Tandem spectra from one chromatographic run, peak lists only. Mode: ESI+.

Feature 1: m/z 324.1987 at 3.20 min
very strong (over 70%)	113.0602
strong (30 to 70%)	307.1716
medium (10 to 30%)	249.1459 164.1216 258.0763 114.0585 140.0503 147.1107 89.0565 141.0845

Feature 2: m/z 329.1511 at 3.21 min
very strong (over 70%)	295.1858 311.1301
strong (30 to 70%)	151.0786 211.0816 293.1168
medium (10 to 30%)	135.1149 85.0674 149.0982 165.0876 193.1252

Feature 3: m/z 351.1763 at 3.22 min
very strong (over 70%)	351.1809
strong (30 to 70%)	333.1638 224.0875 141.0917 199.1240 258.1982
medium (10 to 30%)	95.0224 178.0628 185.0960 317.1602

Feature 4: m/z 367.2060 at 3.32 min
very strong (over 70%)	367.2068
strong (30 to 70%)	349.2007
medium (10 to 30%)	365.1941 113.0539 365.1426 267.1542 336.0857 172.0892 309.1636 177.0913

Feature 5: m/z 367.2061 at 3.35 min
very strong (over 70%)	367.2085
strong (30 to 70%)	251.1267
medium (10 to 30%)	365.1892 293.1341 309.9411 252.1270 166.0841 365.1406 294.1360 349.2015

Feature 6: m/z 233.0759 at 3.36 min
very strong (over 70%)	233.0752
medium (10 to 30%)	216.1418 121.0976 213.0788 216.0517 217.0745 147.0815 198.1496
weak (up to 10%)	148.0831 173.1199

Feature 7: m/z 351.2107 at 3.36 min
very strong (over 70%)	351.2133
medium (10 to 30%)	333.2029 131.0871
weak (up to 10%)	334.2160 307.7922 185.0766 181.1181 240.1243 231.1171 334.1640

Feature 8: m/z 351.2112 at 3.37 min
very strong (over 70%)	351.2139
weak (up to 10%)	349.1588 261.1716 315.0816 207.1389 262.1136 271.1042 235.0671 99.0456 221.0895

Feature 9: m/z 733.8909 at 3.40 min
very strong (over 70%)	733.8953
medium (10 to 30%)	480.2162 352.1587 253.0933 365.1925 461.2374 488.2751 505.2550 407.2037 365.2273

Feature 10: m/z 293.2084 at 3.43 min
very strong (over 70%)	197.1112 151.1158 218.1294 113.0637 165.1310 172.1128 259.1632 101.0594 137.1012 277.1425

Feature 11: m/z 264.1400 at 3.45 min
very strong (over 70%)	113.0595
medium (10 to 30%)	111.1112 231.1263 233.1562 180.0691 221.0804 109.0885 184.1081 242.1108 246.1621

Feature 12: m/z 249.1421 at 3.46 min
very strong (over 70%)	113.0584 173.1566 189.1684 133.1044 173.1016 231.1490
strong (30 to 70%)	193.0307 165.0847 203.1199 177.0515

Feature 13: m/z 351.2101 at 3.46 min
very strong (over 70%)	351.2123
medium (10 to 30%)	349.1594 349.1917 99.0752 195.0948 205.1144 333.1420 165.0898 335.1854 123.0803

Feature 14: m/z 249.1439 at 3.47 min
very strong (over 70%)	249.1452
weak (up to 10%)	210.1243 163.1228 204.0547 190.1144 172.0707 175.1223 228.0995 113.0594 209.1123

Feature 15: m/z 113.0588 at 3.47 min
very strong (over 70%)	113.0606
strong (30 to 70%)	113.0233

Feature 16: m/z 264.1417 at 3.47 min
very strong (over 70%)	113.0587
medium (10 to 30%)	161.0135 99.0434 246.1401 203.1028 148.0880 187.1015 85.0636 114.1056 264.1423

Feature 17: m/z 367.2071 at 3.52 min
very strong (over 70%)	367.2069
medium (10 to 30%)	365.1926 311.1068 331.1944 349.1194 333.1751 287.2001 348.1898 124.0523 167.1357

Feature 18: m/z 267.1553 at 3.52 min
very strong (over 70%)	267.1543
medium (10 to 30%)	249.1145 99.0488 151.1453 235.1129 231.1312 127.0714 161.1301 257.0980 207.1332

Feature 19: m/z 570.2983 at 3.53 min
very strong (over 70%)	184.0743 570.3049
strong (30 to 70%)	568.3116 185.0804 439.3798 239.1332 401.2170 487.5923 549.2968
medium (10 to 30%)	369.1270

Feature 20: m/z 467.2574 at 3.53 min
very strong (over 70%)	465.2514 465.2096
strong (30 to 70%)	96.0911 197.1365 155.1028 358.1409 464.7875 235.1312 293.1214 225.0782

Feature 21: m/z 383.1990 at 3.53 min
very strong (over 70%)	383.2031
strong (30 to 70%)	265.1368
medium (10 to 30%)	180.0533 296.1002 183.0748 183.0975 365.2308 275.1689 177.0835 210.1218

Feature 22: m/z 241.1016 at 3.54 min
very strong (over 70%)	241.1037
weak (up to 10%)	183.1097 223.1759 211.0609 225.1557 194.1641 90.9476 149.0964 101.0594 135.0777

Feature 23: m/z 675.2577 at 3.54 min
very strong (over 70%)	151.0388 313.0882
strong (30 to 70%)	327.1578
medium (10 to 30%)	314.0904 345.1653 125.0590 109.0324 169.0495 295.0782 335.1812

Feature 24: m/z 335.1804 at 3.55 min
very strong (over 70%)	335.1821
strong (30 to 70%)	333.2040
medium (10 to 30%)	197.1167 157.1257 333.1400 199.1097 333.1676 137.0615 173.1384 179.0099

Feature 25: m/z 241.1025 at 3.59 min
very strong (over 70%)	241.1029
medium (10 to 30%)	99.0425 220.1044 230.1163 133.1083 185.0280
weak (up to 10%)	137.1244 187.0217 110.0620 169.0669

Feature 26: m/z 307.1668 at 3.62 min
very strong (over 70%)	307.1669 113.0611 107.0480
strong (30 to 70%)	131.0498 291.2012 305.1448 171.0796 185.1012 151.1084 166.2053

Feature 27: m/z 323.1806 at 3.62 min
very strong (over 70%)	323.1825
medium (10 to 30%)	137.0965 176.0777 143.0855 321.1289 321.1665 307.1918 119.0487 167.1072 155.0804

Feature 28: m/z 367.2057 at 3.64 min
very strong (over 70%)	367.2051
strong (30 to 70%)	365.1945 349.1976 99.0441 190.1199 350.2002 137.0940
medium (10 to 30%)	121.1020 140.0595 315.1200

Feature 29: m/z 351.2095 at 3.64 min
very strong (over 70%)	351.2137
strong (30 to 70%)	349.1948
medium (10 to 30%)	211.1349 333.2074 212.1355 192.0828 343.1316 151.1113 176.1172 245.1975

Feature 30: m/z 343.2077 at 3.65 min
very strong (over 70%)	95.0844 163.0738
strong (30 to 70%)	108.0903 93.0698 183.0611 300.2090 327.1849 164.0780 109.0546 184.1242

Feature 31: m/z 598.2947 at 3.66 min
very strong (over 70%)	184.0728 598.2984
weak (up to 10%)	542.8000 596.3369 596.2032 339.1131 327.1773 595.2677 479.0892 378.2230

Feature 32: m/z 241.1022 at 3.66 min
very strong (over 70%)	241.1044
medium (10 to 30%)	191.1419 121.0977 209.1538 133.0967 181.0539 194.1613 105.1009 224.1378 125.0990

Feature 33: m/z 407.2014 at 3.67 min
very strong (over 70%)	407.2018
strong (30 to 70%)	251.1233
medium (10 to 30%)	405.2424 249.1060 167.0660 373.1972 405.1814 190.1282 299.1472 249.1565

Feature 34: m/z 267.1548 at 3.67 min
very strong (over 70%)	267.1537
medium (10 to 30%)	163.1051 193.0833 153.0977 189.1108 195.0586 186.1294 211.1360 163.0390 109.0656

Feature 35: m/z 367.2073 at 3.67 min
very strong (over 70%)	367.2101
medium (10 to 30%)	365.1397 350.0237 176.1094 331.1924 242.1232 293.1396 248.1310 125.0233 156.0814

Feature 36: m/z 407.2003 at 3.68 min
very strong (over 70%)	407.2044
strong (30 to 70%)	251.1259
medium (10 to 30%)	405.2263 293.1369 295.1486 238.1089 397.1379 189.1283 395.0927 270.1216

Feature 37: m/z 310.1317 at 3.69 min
very strong (over 70%)	310.1337 308.2184
strong (30 to 70%)	273.1873 277.1190 99.0436 125.0993 273.2564 237.0867
medium (10 to 30%)	302.1416 181.0864

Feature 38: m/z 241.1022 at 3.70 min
very strong (over 70%)	241.1050
medium (10 to 30%)	209.1539 99.0460 207.1354
weak (up to 10%)	222.1102 214.0786 147.1234 165.0932 223.0877 123.0853

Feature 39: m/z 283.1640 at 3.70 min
very strong (over 70%)	107.0489
strong (30 to 70%)	283.1664 249.1407 189.1260 247.1298 99.0451 140.1169 113.0620
medium (10 to 30%)	243.0612 185.1156

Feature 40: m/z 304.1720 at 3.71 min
very strong (over 70%)	113.0621
medium (10 to 30%)	205.1183 304.1732 159.1222 237.0905 183.0297 213.1618 287.1506 123.1181 248.1923

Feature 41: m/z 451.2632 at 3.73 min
very strong (over 70%)	451.2660
strong (30 to 70%)	449.2536
medium (10 to 30%)	449.2150 432.2417 435.2321 391.1764 155.1256 165.1009 335.1382 351.1512

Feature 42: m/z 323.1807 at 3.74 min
very strong (over 70%)	323.1834
strong (30 to 70%)	319.1287 261.1640 164.1145 169.0882 228.0524 263.1761
medium (10 to 30%)	127.0448 307.1510 244.1799

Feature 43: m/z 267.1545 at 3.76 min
very strong (over 70%)	267.1569
medium (10 to 30%)	196.0587 109.0304 145.0985 245.9626 249.1449 247.0721 156.0543 199.0706 222.1420

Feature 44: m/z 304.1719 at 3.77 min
very strong (over 70%)	113.0586
medium (10 to 30%)	114.0611 247.0507 118.0449 287.1511 169.0904 231.0692 137.0522 181.1212 289.1508

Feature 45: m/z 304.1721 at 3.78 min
very strong (over 70%)	113.0583
strong (30 to 70%)	287.1512 249.1807
medium (10 to 30%)	113.9910 145.0793 156.0369 225.1156 285.1721 137.0581 183.0507

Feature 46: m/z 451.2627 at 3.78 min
very strong (over 70%)	451.2656
strong (30 to 70%)	449.2515
medium (10 to 30%)	335.1776 237.1069 397.2387 415.2504 293.1061 181.0087 185.0893 431.2237

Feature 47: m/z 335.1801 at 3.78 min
very strong (over 70%)	315.1277 177.0942 328.1237 257.1528 234.1125 180.0641 187.1064
strong (30 to 70%)	237.1051 312.1264 138.0567

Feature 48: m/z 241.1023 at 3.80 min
very strong (over 70%)	241.1044
medium (10 to 30%)	239.1239 223.1345 224.0665 234.1185 165.0926 223.1710 163.1409 205.1546 99.0456

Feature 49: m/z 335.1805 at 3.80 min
very strong (over 70%)	335.1814
medium (10 to 30%)	169.0903 235.1698 263.1270 301.0071 221.0806 119.0510 278.1368 252.8025 319.2916

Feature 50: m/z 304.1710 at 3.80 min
very strong (over 70%)	113.0596
medium (10 to 30%)	137.0966 286.1818 287.1495 242.0399 105.0336 184.0435 245.1616 111.0883 113.0129

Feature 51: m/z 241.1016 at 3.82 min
very strong (over 70%)	241.1051
medium (10 to 30%)	101.0633 125.0968 163.1102 189.0698 210.0956 95.0883 176.0777 213.0502 193.0502

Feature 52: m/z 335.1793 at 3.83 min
very strong (over 70%)	335.1801
medium (10 to 30%)	247.1474 254.1815 283.1340 207.1531 242.0675 299.1627
weak (up to 10%)	277.1775 168.0740 203.0150

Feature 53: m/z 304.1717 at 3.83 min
very strong (over 70%)	113.0592
strong (30 to 70%)	285.2154 272.1345 201.1635 109.1010 201.0957
medium (10 to 30%)	137.0606 203.0377 245.1540 267.1378

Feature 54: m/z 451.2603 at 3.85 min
very strong (over 70%)	451.2656
strong (30 to 70%)	185.0775 449.2524 252.1631
medium (10 to 30%)	449.2881 227.1278 431.2316 189.1122 419.2446 433.2437

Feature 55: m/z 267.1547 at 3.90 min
very strong (over 70%)	267.1576
medium (10 to 30%)	248.0946 159.1144 155.1057 191.1036 221.0782 233.1205 232.1304 93.0663 96.0894

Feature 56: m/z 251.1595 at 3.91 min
very strong (over 70%)	251.1611
weak (up to 10%)	117.0816 191.0827 141.0918 106.0731 117.0898 171.0070 99.0477 170.0864 143.0882

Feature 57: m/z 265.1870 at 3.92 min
very strong (over 70%)	187.1497
strong (30 to 70%)	153.1006 222.1849 110.0965 161.1336 158.0610 229.1270 109.0992 108.0906 253.0910

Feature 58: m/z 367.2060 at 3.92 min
very strong (over 70%)	367.2072
medium (10 to 30%)	351.2179 350.2719 259.0727 308.0936 193.1281 235.0643 265.1858 151.1136 175.1491

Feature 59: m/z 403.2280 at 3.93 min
very strong (over 70%)	221.0779 385.2236 227.1606 233.0838 350.2444 336.2396 145.0098
strong (30 to 70%)	203.0807 335.1377 369.2171

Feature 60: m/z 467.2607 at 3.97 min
very strong (over 70%)	465.2458
strong (30 to 70%)	333.2078 156.0741 377.2635 217.0954 224.0814 409.1731 135.0777 207.8618 261.1053

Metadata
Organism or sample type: Homo sapiens
Instrument: maXis
Preparation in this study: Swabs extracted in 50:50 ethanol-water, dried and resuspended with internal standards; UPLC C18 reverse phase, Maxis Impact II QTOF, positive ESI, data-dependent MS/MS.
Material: skin swab, lower back
Method: reverse phase C18, positive ESI, Maxis Impact II
Time: Week 3
Clinical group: healthy
Data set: Lululemon clothes study
